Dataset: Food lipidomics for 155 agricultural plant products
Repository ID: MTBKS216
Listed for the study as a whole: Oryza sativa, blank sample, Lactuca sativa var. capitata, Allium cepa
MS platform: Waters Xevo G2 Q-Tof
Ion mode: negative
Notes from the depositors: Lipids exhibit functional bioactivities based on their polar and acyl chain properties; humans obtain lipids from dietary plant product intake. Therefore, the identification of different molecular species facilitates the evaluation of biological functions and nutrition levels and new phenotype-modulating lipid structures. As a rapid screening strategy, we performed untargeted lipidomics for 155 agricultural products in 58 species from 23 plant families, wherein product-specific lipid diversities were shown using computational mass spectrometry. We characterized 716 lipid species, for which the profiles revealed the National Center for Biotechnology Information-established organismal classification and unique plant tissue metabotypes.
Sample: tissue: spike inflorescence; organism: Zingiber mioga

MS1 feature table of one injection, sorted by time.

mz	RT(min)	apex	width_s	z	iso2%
781.5036	3.47	2.7e2	11	-	-
425.3665	3.48	8.9e2	2	-	-
838.4375	3.48	7.8e2	7	-	-
712.4955	3.48	4.5e2	9	-	-
731.5136	3.48	4.0e2	6	-	-
768.4908	3.49	1.0e3	3	-	-
984.5905	3.51	1.1e3	5	-	-
914.6391	3.51	8.5e2	5	-	-
1034.5672	3.51	8.0e2	7	-	-
744.5184	3.51	4.5e2	11	-	-
995.6297	3.53	5.3e2	4	-	-
1571.0204	3.53	4.0e2	6	-	-
821.4985	3.55	3.5e2	8	-	-
642.4760	3.57	9.0e2	6	-	-
819.5032	3.57	8.9e2	4	-	-
716.4908	3.57	7.2e2	8	1	-
899.4819	3.57	6.3e2	4	-	-
109.0452	3.59	6.4e2	7	-	-
569.4229	3.59	5.3e2	4	-	-
762.5108	3.60	1.0e3	7	1	-
791.4966	3.60	5.6e2	8	-	-
734.4850	3.60	4.0e2	9	-	-
121.0408	3.60	3.0e2	11	-	-
697.4773	3.62	8.1e2	7	-	-
616.4248	3.62	2.9e2	6	-	-
695.4705	3.64	8.0e2	8	-	-
808.5201	3.64	7.4e2	5	-	-
671.4649	3.64	6.6e2	8	-	-
698.4884	3.64	5.9e2	16	-	-
839.5211	3.64	4.9e2	10	1	-
809.4938	3.64	4.8e2	4	-	-
182.8408	3.64	3.7e2	7	-	-
813.4958	3.64	3.3e2	6	-	-
890.5156	3.64	2.9e2	5	-	-
772.5263	3.65	1.1e3	6	-	-
714.5076	3.65	7.1e2	4	-	-
845.5277	3.66	1.0e3	11	-	-
611.4344	3.66	8.5e2	10	-	-
726.5111	3.66	8.1e2	6	-	-
612.4284	3.66	5.1e2	7	-	-
738.5209	3.66	4.5e2	6	-	-
709.4859	3.66	4.2e2	6	-	-
694.4692	3.66	4.0e2	7	-	-
142.8833	3.66	3.2e2	20	-	-
846.5353	3.68	9.2e2	4	-	-
885.4195	3.68	3.9e2	5	-	-
1576.0462	3.68	3.4e2	6	-	-
711.5046	3.71	1.0e3	4	-	-
837.5414	3.71	6.3e2	5	-	-
998.6646	3.71	4.0e2	15	-	-
322.7096	3.71	3.2e2	15	-	-
722.4939	3.74	4.1e2	5	-	-
320.7168	3.74	3.6e2	22	-	-
953.6576	3.75	8.0e2	9	1	29
333.2148	3.75	3.6e2	9	-	-
636.4420	3.77	7.3e2	7	1	-
862.5485	3.77	6.4e2	4	1	-
849.5371	3.77	3.2e2	10	-	-
635.4271	3.79	8.8e2	17	-	-
953.6469	3.79	8.7e2	17	1	27
572.4376	3.81	5.0e2	5	-	-
1005.6394	3.81	4.3e2	21	-	-
1113.6304	3.81	4.2e2	11	-	-
571.4470	3.83	1.0e3	9	-	-
737.4989	3.83	5.9e2	5	-	-
814.5187	3.83	5.6e2	9	-	-
322.7147	3.83	3.1e2	15	-	-
587.4323	3.87	8.5e2	9	-	-
974.6092	3.87	3.4e2	9	-	-
948.6305	3.87	3.0e2	10	-	-
697.4895	3.90	1.1e3	8	-	-
698.4814	3.90	7.4e2	8	-	-
795.5304	3.90	7.2e2	8	-	-
1003.6507	3.92	6.3e2	9	-	-
771.5150	3.92	4.9e2	12	-	-
867.5696	3.92	4.2e2	11	-	-
134.0388	3.92	3.4e2	4	-	-
1558.0990	3.94	9.1e2	8	-	-
1478.0604	3.94	5.0e2	6	-	-
840.5811	4.00	9.7e2	9	-	-
973.6130	4.02	5.0e2	7	-	-
788.5492	4.02	5.0e2	8	-	-
1004.6473	4.05	3.4e2	11	-	-
935.6491	4.08	4.8e2	6	-	-
693.4506	4.10	9.5e2	22	-	-
830.5703	4.10	4.7e2	10	-	-
853.5769	4.10	4.6e2	4	-	-
773.5331	4.12	1.1e3	10	-	-
822.5373	4.12	8.9e2	5	-	-
669.4549	4.12	7.1e2	7	-	-
696.4742	4.12	7.1e2	7	-	-
191.0199	4.12	3.4e2	4	-	-
670.4474	4.15	6.9e2	8	-	-
794.5362	4.15	6.5e2	23	-	-
1584.1356	4.15	8.8e2	5	1	-
774.5472	4.15	5.0e2	11	-	-
840.5543	4.21	1.1e3	11	-	-
813.5196	4.21	7.7e2	8	1	-
1583.1061	4.21	6.6e2	4	-	-
832.5805	4.24	7.9e2	6	-	-
